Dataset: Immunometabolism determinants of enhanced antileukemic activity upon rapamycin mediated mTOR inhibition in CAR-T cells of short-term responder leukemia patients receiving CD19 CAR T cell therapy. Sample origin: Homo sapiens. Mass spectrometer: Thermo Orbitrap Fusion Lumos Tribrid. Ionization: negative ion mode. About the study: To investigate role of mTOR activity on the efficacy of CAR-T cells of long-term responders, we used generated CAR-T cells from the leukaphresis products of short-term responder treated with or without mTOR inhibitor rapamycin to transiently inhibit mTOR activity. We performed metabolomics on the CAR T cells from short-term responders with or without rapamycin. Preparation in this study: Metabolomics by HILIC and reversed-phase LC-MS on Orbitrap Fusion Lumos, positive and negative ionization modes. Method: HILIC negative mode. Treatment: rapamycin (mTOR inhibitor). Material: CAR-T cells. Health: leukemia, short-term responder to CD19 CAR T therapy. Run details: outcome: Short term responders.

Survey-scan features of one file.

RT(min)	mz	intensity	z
1.30	116.9210	2.5e5	-
1.30	147.9466	1.6e5	-
1.30	133.9236	1.2e5	-
1.30	369.9973	7.5e4	-
1.30	117.9191	6.5e4	-
1.30	123.0564	4.1e4	-
1.31	131.9443	4.9e5	1
1.31	263.9498	3.4e5	1
1.31	98.9392	2.7e5	-
1.31	128.9498	2.2e5	-
1.31	271.9630	1.6e5	-
1.31	102.9320	1.5e5	-
1.31	194.9886	4.8e4	-
1.31	789.6131	4.8e4	-
1.31	689.5600	4.4e4	-
1.32	687.5451	1.2e5	1
1.32	217.0030	1.1e5	-
1.32	149.9447	8.0e4	-
1.32	108.9963	7.4e4	-
1.32	449.1502	7.4e4	-
1.32	737.5370	7.0e4	-
1.32	103.9567	6.0e4	-
1.32	293.0035	5.7e4	-
1.32	759.5677	5.5e4	-
1.32	161.0456	4.3e4	-
1.33	160.9370	6.1e4	-
1.33	88.0151	5.6e4	-
1.33	163.0254	4.5e4	-
1.34	114.9206	6.1e4	-
1.34	94.9951	5.2e4	-
1.34	203.0020	5.1e4	-
1.35	172.9579	3.3e5	-
1.35	99.0201	3.0e5	-
1.35	248.0801	2.6e5	2
1.35	169.0174	1.6e5	-
1.35	223.7983	1.2e5	-
1.35	156.0014	1.1e5	-
1.35	112.9900	9.9e4	-
1.35	221.8005	9.5e4	-
1.35	288.0185	9.4e4	-
1.35	305.9868	6.7e4	-
1.35	242.1035	4.7e4	-
1.35	212.8818	4.2e4	-
1.36	263.9399	4.1e5	1
1.36	196.9944	2.4e5	-
1.36	251.0958	2.3e5	-
1.36	288.0094	1.1e5	-
1.36	112.9889	1.1e5	-
1.36	484.9999	8.3e4	-
1.36	323.9612	7.7e4	-
1.36	214.9881	7.0e4	-
1.36	653.3025	6.1e4	-
1.36	396.2782	5.2e4	-
1.36	197.0932	4.9e4	-
1.36	172.1061	4.2e4	-
1.37	242.0129	1.3e5	-
1.37	89.0214	7.4e4	-
1.37	232.9792	5.0e4	-
1.38	236.0962	1.4e5	-
1.38	641.5732	6.9e4	-
1.38	225.7960	6.4e4	-
1.38	246.9842	5.4e4	-
1.39	180.9568	2.3e5	-
1.39	114.9363	1.5e5	-
1.39	182.9550	1.1e5	-
1.39	405.2680	7.7e4	-
1.39	309.1532	6.2e4	-
1.39	288.0239	5.6e4	-
1.39	133.0506	4.3e4	-
1.39	187.0612	4.2e4	-
1.39	241.1446	9.3e4	-
1.39	239.0232	7.6e4	-
1.39	323.1688	5.9e4	-
1.39	463.3277	4.1e4	-
1.40	195.0493	3.4e5	-
1.40	613.5417	5.9e4	-
1.40	257.1032	4.3e4	-
1.40	197.1548	4.1e4	-
1.41	277.1812	5.1e5	1
1.41	255.0876	1.1e5	-
1.41	250.1449	7.1e4	-
1.41	242.0072	4.7e4	-
1.41	319.2310	4.3e4	-
1.42	157.1235	1.0e5	-
1.42	226.1449	8.6e4	-
1.43	299.2592	2.4e5	1
1.43	305.2156	7.6e4	-
1.43	452.4111	7.0e4	-
1.44	146.9660	4.9e5	-
1.44	161.9137	2.4e5	-
1.44	143.9915	1.3e5	-
1.44	257.1758	1.0e5	-
1.44	180.0337	7.4e4	-
1.44	244.9759	5.5e4	-
1.44	372.9719	5.3e4	-
1.44	222.0772	4.9e4	-
1.44	159.8869	4.8e4	-
1.45	119.9470	5.8e4	-
1.46	160.9372	1.6e5	-
1.46	116.0100	9.2e4	-
1.47	171.0122	1.5e5	-
1.47	249.1497	1.2e5	-
1.47	116.9321	8.4e4	-
1.47	114.9207	6.0e4	-
1.47	116.0354	4.6e4	-
1.48	121.0295	4.4e5	-
1.48	253.0388	1.2e5	-
1.48	292.1917	1.1e5	-
1.48	291.1998	1.0e5	-
1.48	156.9985	7.7e4	-
1.48	116.9234	7.1e4	-
1.48	122.9758	6.6e4	-
1.48	337.3113	6.2e4	-
1.48	232.9790	5.0e4	-
1.49	271.2279	2.9e5	1
1.49	76.9701	1.3e5	-
1.49	120.0166	7.3e4	-
1.49	367.3581	6.9e4	-
1.49	88.9881	5.7e4	-
1.49	116.9725	5.4e4	-
1.49	237.0801	4.1e4	-
1.49	287.1427	4.1e4	-
1.49	237.0915	4.0e4	-
1.50	235.1214	1.8e5	-
1.50	112.0154	1.7e5	-
1.50	256.9611	1.4e5	-
1.50	112.9915	1.3e5	-
1.50	131.0350	9.2e4	-
1.50	112.9992	8.7e4	-
1.50	114.9899	8.6e4	-
1.50	112.0041	7.7e4	-
1.50	129.0306	7.5e4	-
1.50	328.1683	7.2e4	-
1.50	221.0307	7.2e4	-
1.50	128.0354	6.9e4	-
1.50	182.9970	4.3e4	-
1.51	297.2434	4.6e5	1
1.51	243.0097	4.6e5	-
1.51	232.9247	1.8e5	-
1.51	288.9885	1.6e5	-
1.51	337.2362	1.4e5	-
1.51	287.9697	7.3e4	-
1.51	173.0042	6.6e4	-
1.51	96.9602	5.4e4	-
1.51	283.2792	5.0e4	-
1.51	295.2276	4.7e4	-
1.51	144.0666	4.6e4	-
1.52	379.2521	3.0e5	-
1.52	365.2673	2.5e5	1
1.52	311.2956	2.1e5	1
1.52	213.1496	2.0e5	-
1.52	112.9811	1.0e5	-
1.52	346.2600	7.7e4	-
1.52	341.1792	7.6e4	-
1.52	341.2697	7.4e4	-
1.52	143.0350	6.2e4	-
1.52	333.1111	5.9e4	-
1.52	257.2121	5.9e4	-
1.52	180.0416	5.9e4	-
1.52	288.0292	5.5e4	-
1.52	381.3740	5.1e4	-
1.52	133.9918	5.0e4	-
1.52	287.9641	4.7e4	-
1.52	185.1547	4.4e4	-
1.52	790.5391	4.2e4	-
1.52	186.1136	4.1e4	-
1.53	265.1478	2.4e5	1
1.53	241.2174	1.4e5	-
1.53	115.0765	1.3e5	-
1.53	136.9912	1.2e5	-
1.53	182.9849	1.2e5	-
1.53	166.9937	1.0e5	-
1.53	171.1391	5.8e4	-
1.53	74.9908	5.7e4	-
1.54	269.2122	4.6e5	1
1.54	241.9964	4.3e5	2
1.54	227.2017	4.2e5	1
1.54	269.2486	3.7e5	1
1.54	113.9890	3.4e5	-
1.54	287.9793	3.0e5	-
1.54	281.2487	2.8e5	1
1.54	183.9920	2.1e5	-
1.54	351.2208	1.8e5	-
1.54	242.9948	1.8e5	-
1.54	310.2024	1.6e5	-
1.54	112.9820	1.2e5	-
1.54	297.2798	8.3e4	-
1.54	227.1653	8.2e4	-
1.54	353.2161	8.0e4	-
1.54	403.2887	5.7e4	-
1.54	98.9491	5.5e4	-
1.54	279.2329	5.1e4	-
1.54	237.1497	5.0e4	-
1.54	253.2174	4.9e4	-
1.54	241.0722	4.4e4	-
1.54	80.9169	4.3e4	-
1.54	369.3012	4.2e4	-
1.55	132.9918	1.3e5	-
1.55	290.1760	1.1e5	-
1.55	179.0714	7.6e4	-
1.55	213.1860	7.5e4	-
1.55	241.1810	7.2e4	-
1.55	247.1703	6.7e4	-
1.55	327.1635	6.1e4	-
1.55	380.2549	5.9e4	-
1.55	143.1078	5.9e4	-
1.55	112.9719	5.5e4	-
1.55	788.5237	5.2e4	1
1.55	278.9874	4.8e4	-
1.55	311.2229	4.7e4	-
1.55	129.0922	4.7e4	-
1.55	738.5087	4.2e4	-
1.56	193.1598	1.4e5	-
1.56	249.1861	1.0e5	-
1.56	291.1600	5.5e4	-
1.58	115.0037	3.4e5	-
1.58	207.0121	2.6e5	1
1.58	199.1340	1.2e5	-
1.58	180.0337	1.2e5	-
1.58	258.8643	6.0e4	-
1.58	153.9816	4.8e4	-
1.59	160.9374	2.2e5	-
1.59	653.3022	1.9e5	1
1.59	243.1965	6.8e4	-
1.59	281.0598	6.1e4	-
1.59	279.1614	4.4e4	-
1.60	185.1183	1.9e5	-
1.60	355.1877	7.3e4	-
1.60	378.1536	5.4e4	-
1.60	407.1687	5.2e4	-
1.61	121.0295	3.6e5	-
1.61	220.1469	2.7e5	-
1.61	288.0094	1.0e5	-
1.61	229.1810	9.0e4	-
1.61	226.1085	6.5e4	-
1.61	375.1790	6.4e4	-
1.61	270.1711	4.9e4	-
1.62	167.0201	1.9e5	-
1.62	184.9916	1.2e5	-
1.62	160.9115	1.1e5	-
1.62	122.9758	7.6e4	-
1.62	166.0985	5.3e4	-
1.62	227.0413	5.1e4	-
1.62	135.9452	4.4e4	-
1.63	245.9838	5.5e5	-
1.63	273.1272	3.4e5	2
1.63	157.0871	3.1e5	-
1.63	253.1446	2.8e5	-
1.63	209.1547	2.2e5	-
1.63	215.1652	1.3e5	-
1.63	315.2541	1.3e5	-
1.63	182.0459	7.2e4	-
1.63	786.5092	5.6e4	-
1.64	201.1496	7.5e4	-
1.64	367.0645	5.5e4	-
1.64	114.9206	4.5e4	-
1.64	372.1666	4.3e4	-
1.65	242.1762	3.5e5	-
1.65	250.8918	5.1e4	-
1.66	112.9903	1.5e5	-
1.66	228.1605	9.3e4	-
1.66	270.2076	9.1e4	-
1.67	248.8936	1.0e5	-
1.67	225.0077	1.0e5	-
1.68	179.0544	5.3e5	1
1.68	159.8868	1.1e5	-
1.69	241.8990	5.8e4	-
1.69	187.1340	5.0e4	-
1.70	112.9903	1.1e5	-
1.70	197.0429	7.4e4	-
1.70	249.8930	4.5e4	-
1.70	232.7639	4.4e4	-
1.71	162.9138	1.7e5	-
1.71	135.8948	8.7e4	-
1.72	243.8994	3.0e5	-
1.72	231.9436	1.2e5	-
1.72	162.9399	1.2e5	-
1.72	293.9433	1.2e5	-
1.72	245.8948	1.2e5	-
1.72	244.9759	9.7e4	-
1.72	166.0622	5.4e4	-
1.72	296.9178	4.3e4	-
1.73	186.9058	2.3e5	-
1.73	124.9840	2.1e5	-
1.73	188.9040	9.3e4	-
1.73	159.9192	8.0e4	-
1.74	136.8918	2.4e5	-
1.74	243.9167	9.4e4	-
1.74	213.0517	7.2e4	-
1.74	396.1466	5.0e4	-
1.74	88.0671	4.9e4	-
1.74	249.0324	4.7e4	-
1.75	201.9061	1.9e5	-
1.75	116.0100	1.2e5	-
1.75	764.5573	9.1e4	1
1.75	165.0864	9.0e4	-
1.75	104.0099	6.2e4	-
1.75	410.1624	5.6e4	-
1.75	360.1302	5.0e4	-
1.75	163.9120	4.4e4	-
1.76	371.0597	2.3e5	1
1.76	114.9204	4.3e4	-
1.76	296.9814	7.6e4	-
1.76	112.9933	4.1e4	-
1.77	193.1082	3.4e5	1
1.77	288.9762	8.7e4	-
1.79	143.9915	2.6e5	-
1.79	372.9719	1.5e5	-
1.79	510.3282	9.9e4	1
1.80	447.3329	6.4e4	-
1.80	507.3537	4.1e4	-
1.81	171.0122	4.4e5	1
1.81	378.1533	4.1e4	-
1.83	211.0977	1.1e5	-
1.83	119.9470	1.0e5	-
1.84	277.1446	5.1e4	-
1.85	242.9947	1.0e5	-
1.85	112.9813	8.8e4	-
1.85	116.9238	7.5e4	-
1.85	121.9441	4.4e4	-
1.86	112.9893	1.1e5	-
1.86	324.1797	7.5e4	-
1.86	264.1585	4.8e4	-
1.86	112.9817	1.0e5	-
1.86	116.9242	8.8e4	-
1.87	173.1183	4.8e5	1
1.87	160.9357	1.9e5	-
1.87	214.1449	5.9e4	-
1.88	288.9885	1.4e5	-
1.88	393.2778	5.5e4	-
1.89	88.0149	4.4e4	-
1.89	748.5286	4.4e4	-
1.89	287.2230	4.1e4	-
1.90	323.9612	9.8e4	-
1.90	149.0244	4.1e4	-
1.91	337.2363	9.8e4	-
1.91	287.9696	7.3e4	-
1.91	341.2698	5.7e4	-
1.92	744.5563	7.0e4	1
1.93	130.9573	5.4e4	-
1.93	114.9206	5.3e4	-
1.95	269.1312	7.2e4	-
1.95	202.9576	4.0e4	-
1.96	114.0656	1.3e5	-
1.96	241.0727	8.0e4	-
1.96	361.0569	4.1e4	-
1.97	116.9313	1.1e5	-
1.97	78.9591	5.6e4	-
1.97	269.1395	5.5e4	-
1.97	110.0248	5.4e4	-
1.97	92.9749	4.4e4	-
1.98	143.0714	2.9e5	-
1.98	131.0728	1.2e5	-
1.98	166.0145	4.4e4	-
1.98	126.0561	4.3e4	-
1.99	135.0451	1.8e5	-
2.00	228.1605	3.9e5	1
2.00	214.0792	1.2e5	-
2.00	243.1602	1.1e5	-
2.00	115.0260	5.6e4	-
2.01	265.9469	1.3e5	-
2.01	114.9205	4.9e4	-
2.02	257.9473	1.0e5	-
2.02	144.0666	7.2e4	-
2.03	761.5827	1.4e5	-
2.04	112.9899	1.3e5	-
2.04	163.0612	1.1e5	-
2.04	288.0096	8.0e4	-
2.04	289.1656	5.8e4	-
2.04	260.9967	5.3e4	-
2.04	264.9507	4.1e4	-
2.05	333.1112	2.7e5	1
2.05	194.9886	4.2e4	-
2.06	116.9330	1.2e5	-
2.06	257.1031	4.6e4	-
2.07	381.3740	4.3e4	-
2.08	335.1083	8.3e4	-
2.08	762.5858	6.2e4	-
2.08	185.9624	5.4e4	-
2.08	271.1916	4.7e4	-
2.08	198.1136	4.4e4	-
2.08	112.9892	1.3e5	-
2.08	263.0231	1.1e5	-
2.08	369.9974	8.8e4	-
2.08	114.9206	5.5e4	-
2.09	283.1917	5.0e4	-
2.12	328.1683	5.3e4	-
2.12	172.0979	5.2e4	-
2.12	255.1602	4.4e4	-
2.13	263.9498	3.6e5	-
2.13	221.0307	6.5e4	-
2.14	357.1557	4.7e5	1
2.14	159.0663	1.5e5	-
2.14	371.0661	6.6e4	-
2.14	292.8913	4.2e4	-
2.15	166.0510	1.7e5	-
2.18	133.9918	1.8e5	-
2.18	160.9432	1.5e5	-
2.18	759.5830	8.2e4	-
2.18	699.5622	4.8e4	-
